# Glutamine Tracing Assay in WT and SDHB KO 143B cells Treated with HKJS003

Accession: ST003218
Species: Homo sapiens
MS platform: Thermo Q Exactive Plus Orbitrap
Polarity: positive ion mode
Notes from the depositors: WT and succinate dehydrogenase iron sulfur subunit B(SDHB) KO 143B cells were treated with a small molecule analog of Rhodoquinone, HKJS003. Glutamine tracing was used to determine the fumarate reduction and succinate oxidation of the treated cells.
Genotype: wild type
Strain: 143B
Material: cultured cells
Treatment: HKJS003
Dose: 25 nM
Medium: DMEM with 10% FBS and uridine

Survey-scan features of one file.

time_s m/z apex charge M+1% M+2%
415 96.081 3.1e5 - - -
415 183.079 2.1e5 - - -
415 242.019 1.5e5 - - -
415 437.133 1.4e5 - - -
415 132.081 1.2e5 - - -
415 139.988 7.4e4 - - -
415 130.164 7.2e4 - - -
415 206.081 6.9e4 - - -
415 193.095 6.7e4 - - -
415 101.116 5.9e4 - - -
415 151.087 5.6e4 - - -
415 267.072 4.8e4 - - -
416 97.992 1.1e5 - - -
416 286.238 6.7e4 - - -
416 169.134 6.6e4 - - -
416 133.061 5.9e4 - - -
416 236.165 5.6e4 - - -
416 333.300 5.5e4 - - -
416 166.098 4.2e4 - - -
416 137.108 4.2e4 - - -
416 225.125 3.9e4 - - -
416 73.079 3.5e4 - - -
417 119.084 1.1e5 - - -
417 165.068 6.2e4 - - -
417 123.117 4.4e4 - - -
417 322.187 4.3e4 - - -
417 115.070 4.1e4 - - -
417 163.075 4.0e4 - - -
419 286.104 1.2e5 - - -
419 560.471 6.6e4 - - -
419 203.223 6.2e4 - - -
419 115.051 5.3e4 - - -
419 183.138 3.0e4 - - -
420 146.081 1.9e5 - - -
420 248.027 1.9e5 - - -
420 343.234 7.6e4 - - -
420 230.114 6.3e4 - - -
420 186.124 5.8e4 - - -
420 284.036 5.6e4 - - -
420 158.165 5.3e4 - - -
420 324.217 4.8e4 - - -
420 83.086 4.4e4 - - -
422 143.082 1.1e5 - - -
422 285.070 7.6e4 - - -
422 141.102 7.3e4 - - -
422 89.108 6.6e4 - - -
422 172.035 5.8e4 - - -
422 264.001 5.4e4 - - -
422 393.206 3.9e4 - - -
423 229.155 2.9e5 1 15 -
423 118.083 5.3e4 - - -
425 122.072 1.4e5 - - -
425 158.986 1.3e5 - - -
425 122.007 7.9e4 - - -
425 193.134 6.0e4 - - -
425 198.007 5.3e4 - - -
425 82.014 5.2e4 - - -
425 198.113 5.2e4 - - -
425 120.973 4.8e4 - - -
425 167.082 4.3e4 - - -
425 120.091 4.1e4 - - -
425 105.074 3.6e4 - - -
425 165.103 3.4e4 - - -
425 258.207 2.9e4 - - -
426 139.018 2.9e5 - - -
426 144.928 2.3e5 - - -
426 141.051 9.4e4 - - -
426 105.045 8.2e4 - - -
426 168.946 4.7e4 - - -
426 350.102 4.0e4 - - -
426 371.113 3.8e4 - - -
426 137.984 3.2e4 - - -
426 233.063 2.9e4 - - -
426 115.964 2.7e4 - - -
426 171.109 2.6e4 - - -
427 157.989 2.1e5 - - -
427 156.981 9.6e4 - - -
427 186.944 5.9e4 - - -
427 150.078 5.2e4 - - -
427 168.113 4.2e4 - - -
427 169.097 4.1e4 - - -
427 84.056 3.8e4 - - -
427 234.918 3.7e4 - - -
427 150.128 3.7e4 - - -
427 344.134 3.6e4 - - -
427 550.629 3.0e4 - - -
429 125.038 1.6e5 - - -
429 199.015 1.2e5 - - -
429 399.251 6.1e4 - - -
429 177.001 5.1e4 - - -
429 221.075 4.8e4 - - -
429 212.033 4.3e4 - - -
429 289.274 3.4e4 - - -
429 166.046 3.1e4 - - -
430 165.051 1.0e5 - - -
430 181.009 8.0e4 - - -
430 146.093 6.7e4 - - -
430 174.089 6.0e4 - - -
430 420.332 4.0e4 - - -
430 107.071 3.9e4 - - -
430 159.100 3.8e4 - - -
430 133.086 3.4e4 - - -
432 255.135 7.5e4 - - -
432 177.051 5.5e4 - - -
432 243.109 4.8e4 - - -
432 256.119 4.5e4 - - -
432 164.930 4.4e4 - - -
432 97.065 4.4e4 - - -
432 536.374 3.9e4 - - -
432 143.118 3.2e4 - - -
432 164.144 2.6e4 - - -
433 179.106 1.4e5 - - -
433 213.124 1.3e5 - - -
433 163.110 8.9e4 - - -
433 244.129 5.9e4 - - -
433 208.134 4.7e4 - - -
433 167.118 3.7e4 - - -
433 199.176 3.3e4 - - -
435 178.109 1.3e5 - - -
435 141.114 1.3e5 - - -
435 151.035 1.2e5 - - -
435 147.022 8.3e4 - - -
435 292.036 7.6e4 - - -
435 87.045 7.1e4 - - -
435 118.091 5.6e4 - - -
435 124.044 5.3e4 - - -
435 256.157 5.1e4 - - -
435 219.072 5.0e4 - - -
435 180.045 4.3e4 - - -
435 339.265 4.2e4 - - -
435 178.036 4.0e4 - - -
435 167.013 3.8e4 - - -
435 206.154 3.8e4 - - -
435 158.137 3.3e4 - - -
435 810.133 3.3e4 - - -
435 658.510 3.0e4 - - -
435 182.118 2.6e4 - - -
436 210.017 3.0e5 - - -
436 80.948 2.5e5 - - -
436 197.090 2.5e5 - - -
436 385.129 1.4e5 - - -
436 251.140 1.3e5 - - -
436 284.197 1.3e5 - - -
436 96.922 7.4e4 - - -
436 280.043 6.5e4 - - -
436 204.009 6.0e4 - - -
436 400.244 5.2e4 - - -
436 121.975 4.3e4 - - -
436 120.066 4.2e4 - - -
436 531.408 4.2e4 - - -
436 72.045 4.0e4 - - -
436 436.343 3.9e4 - - -
436 163.098 3.7e4 - - -
436 230.175 3.6e4 - - -
436 232.170 3.5e4 - - -
436 110.097 3.0e4 - - -
438 274.187 2.9e5 1 12 -
438 74.024 9.4e4 - - -
438 155.118 7.4e4 - - -
438 158.081 4.7e4 - - -
438 137.071 4.5e4 - - -
438 219.027 4.5e4 - - -
438 138.907 3.5e4 - - -
438 213.064 3.4e4 - - -
438 296.976 3.1e4 - - -
439 198.089 1.6e5 - - -
439 82.946 9.1e4 - - -
439 130.154 7.5e4 - - -
439 225.991 6.4e4 - - -
439 118.082 6.2e4 - - -
439 75.027 5.9e4 - - -
439 294.033 4.2e4 - - -
439 220.133 3.8e4 - - -
439 105.074 3.8e4 - - -
439 279.119 3.5e4 - - -
439 154.134 3.3e4 - - -
441 286.130 1.9e5 - - -
441 253.143 7.4e4 - - -
441 257.154 6.9e4 - - -
441 277.200 6.4e4 - - -
441 226.129 6.0e4 - - -
441 237.185 5.2e4 - - -
441 532.440 4.7e4 - - -
441 414.178 4.3e4 - - -
441 124.112 3.7e4 - - -
441 209.117 3.7e4 - - -
441 150.103 3.4e4 - - -
441 142.098 3.4e4 - - -
442 291.022 2.7e5 - - -
442 180.087 7.3e4 - - -
442 163.112 4.6e4 - - -
442 197.154 3.8e4 - - -
442 166.098 3.7e4 - - -
442 167.052 3.4e4 - - -
442 313.176 3.3e4 - - -
442 107.086 3.3e4 - - -
443 148.097 2.3e5 - - -
443 203.103 1.5e5 - - -
443 344.091 1.2e5 - - -
443 222.117 7.3e4 - - -
443 224.113 6.3e4 - - -
443 348.981 5.6e4 - - -
443 209.104 5.4e4 - - -
443 132.166 4.3e4 - - -
443 614.484 3.7e4 - - -
443 149.082 3.5e4 - - -
445 143.045 1.3e5 - - -
445 212.087 7.5e4 - - -
445 117.068 5.3e4 - - -
445 97.040 5.2e4 - - -
445 380.113 5.1e4 - - -
445 289.049 4.9e4 - - -
445 325.035 4.9e4 - - -
445 215.094 4.9e4 - - -
445 202.108 4.5e4 - - -
445 739.102 3.6e4 - - -
445 85.029 3.4e4 - - -
445 74.077 3.1e4 - - -
445 84.056 3.0e4 - - -
446 98.985 1.6e5 - - -
446 292.116 1.5e5 - - -
446 173.021 1.3e5 - - -
446 140.011 1.2e5 - - -
446 277.090 1.2e5 - - -
446 246.181 1.0e5 - - -
446 254.070 1.0e5 - - -
446 200.008 4.9e4 - - -
446 377.229 3.7e4 - - -
446 196.133 3.2e4 - - -
448 300.166 2.2e5 1 17 -
448 182.033 1.0e5 - - -
448 272.134 6.8e4 - - -
448 152.983 4.6e4 - - -
449 118.091 4.5e4 - - -
449 333.300 4.2e4 - - -
449 188.129 4.2e4 - - -
449 234.185 4.2e4 - - -
449 119.049 3.8e4 - - -
449 147.077 3.4e4 - - -
449 93.055 3.4e4 - - -
449 133.080 3.1e4 - - -
451 384.150 1.8e5 - - -
451 74.095 1.0e5 - - -
451 255.108 8.1e4 - - -
451 216.087 3.7e4 - - -
451 107.071 3.1e4 - - -
451 101.060 3.0e4 - - -
452 204.087 1.7e5 - - -
452 222.098 1.1e5 - - -
452 212.105 7.1e4 - - -
452 264.108 6.6e4 - - -
452 220.206 4.7e4 - - -
452 74.090 3.0e4 - - -
454 186.076 9.0e4 - - -
454 366.140 8.9e4 - - -
454 206.103 3.4e4 - - -
455 179.041 2.4e5 - - -
455 138.055 1.2e5 - - -
455 552.060 7.8e4 - - -
455 313.108 7.2e4 - - -
455 550.063 4.2e4 - - -
455 452.045 3.8e4 - - -
455 216.160 3.5e4 - - -
455 231.098 3.4e4 - - -
455 366.082 3.3e4 - - -
455 180.138 2.9e4 - - -
455 383.218 2.8e4 - - -
456 336.053 3.8e5 - - -
456 448.051 3.8e5 - - -
456 501.054 3.8e5 - - -
456 342.044 2.7e5 - - -
456 391.054 2.6e5 - - -
456 177.044 2.6e5 - - -
456 285.047 2.2e5 - - -
456 393.051 2.1e5 - - -
456 283.050 2.0e5 - - -
456 503.051 1.9e5 - - -
456 442.060 1.8e5 - - -
456 287.044 1.6e5 - - -
456 174.128 1.5e5 - - -
456 495.063 1.5e5 - - -
456 450.048 1.4e5 - - -
456 707.076 1.3e5 - - -
456 395.048 1.3e5 - - -
456 389.056 1.1e5 - - -
456 120.081 1.0e5 - - -
456 554.057 9.4e4 - - -
456 181.038 9.1e4 - - -
456 721.055 8.7e4 - - -
456 287.060 7.8e4 - - -
456 196.007 7.5e4 - - -
456 607.061 7.1e4 - - -
456 304.087 6.5e4 - - -
456 344.041 6.0e4 - - -
456 322.107 5.9e4 - - -
456 658.066 5.7e4 - - -
456 505.048 5.3e4 - - -
456 289.041 5.3e4 - - -
456 79.229 5.0e4 - - -
456 609.058 4.5e4 - - -
456 178.086 4.4e4 - - -
456 163.071 4.3e4 - - -
456 743.095 4.1e4 - - -
456 154.980 3.9e4 - - -
456 79.007 3.8e4 - - -
456 339.048 3.8e4 - - -
456 79.451 3.5e4 - - -
456 263.133 2.8e4 - - -
456 135.067 2.8e4 - - -
458 308.091 1.5e5 - - -
458 212.085 9.7e4 - - -
458 136.079 9.1e4 - - -
458 605.063 8.3e4 - - -
458 553.059 6.2e4 - - -
458 241.130 6.2e4 - - -
458 660.063 6.1e4 - - -
458 74.100 4.7e4 - - -
458 662.061 4.5e4 - - -
458 314.105 4.0e4 - - -
459 274.092 2.7e5 - - -
459 198.011 1.2e5 - - -
459 196.073 7.8e4 - - -
459 213.094 7.2e4 - - -
459 194.010 6.7e4 - - -
459 118.069 6.5e4 - - -
459 183.087 5.6e4 - - -
459 129.055 3.7e4 - - -
459 184.133 3.6e4 - - -
459 89.055 3.6e4 - - -
459 198.965 3.5e4 - - -
459 279.102 3.3e4 - - -
461 239.139 2.7e5 1 17 -
461 252.108 1.7e5 - - -
461 214.099 1.2e5 - - -
461 156.984 1.0e5 - - -
461 271.133 9.4e4 - - -
461 211.109 9.3e4 - - -
461 178.071 6.7e4 - - -
461 162.076 5.8e4 - - -
461 184.030 5.2e4 - - -
461 226.108 4.1e4 - - -
461 158.981 3.7e4 - - -
461 346.125 3.6e4 - - -
461 150.128 3.1e4 - - -
462 191.103 1.4e5 - - -
462 429.208 1.1e5 - - -
462 122.072 8.0e4 - - -
462 142.948 6.4e4 - - -
462 271.146 6.2e4 - - -
462 391.284 5.7e4 - - -
462 174.087 5.6e4 - - -
462 130.165 5.5e4 - - -
462 269.248 5.4e4 - - -
462 313.176 5.3e4 - - -
462 532.440 4.4e4 - - -
462 141.091 4.4e4 - - -
462 220.118 3.6e4 - - -
464 106.087 2.7e5 - - -
464 221.988 9.0e4 - - -
464 252.989 8.0e4 - - -
464 141.007 5.9e4 - - -
464 215.983 3.3e4 - - -
465 311.139 2.0e5 - - -
465 304.100 1.6e5 - - -
465 284.197 1.0e5 - - -
465 349.118 8.0e4 - - -
465 216.981 7.0e4 - - -
465 354.134 6.7e4 - - -
465 288.153 6.4e4 - - -
465 354.077 5.8e4 - - -
465 156.150 4.6e4 - - -
465 186.124 4.5e4 - - -
465 363.029 4.2e4 - - -
465 234.185 4.1e4 - - -
466 252.144 3.0e5 - - -
466 177.069 2.5e5 - - -
466 402.133 2.0e5 - - -
466 274.187 1.9e5 - - -
466 424.115 1.8e5 - - -
466 120.069 1.5e5 - - -
466 180.003 1.4e5 - - -
466 292.103 8.4e4 - - -
466 205.119 7.3e4 - - -
466 130.164 6.3e4 - - -
466 118.091 4.8e4 - - -
466 279.048 4.3e4 - - -
466 83.086 3.5e4 - - -
468 148.043 3.4e5 - - -
468 332.095 2.3e5 - - -
468 198.043 2.0e5 - - -
468 310.113 2.0e5 - - -
468 305.070 1.8e5 - - -
468 120.060 1.1e5 - - -
468 187.108 8.7e4 - - -
468 299.053 7.9e4 - - -
468 687.202 6.2e4 - - -
468 375.117 6.0e4 - - -
468 333.092 5.1e4 - - -
469 246.181 3.3e5 - - -
469 84.045 2.9e5 - - -
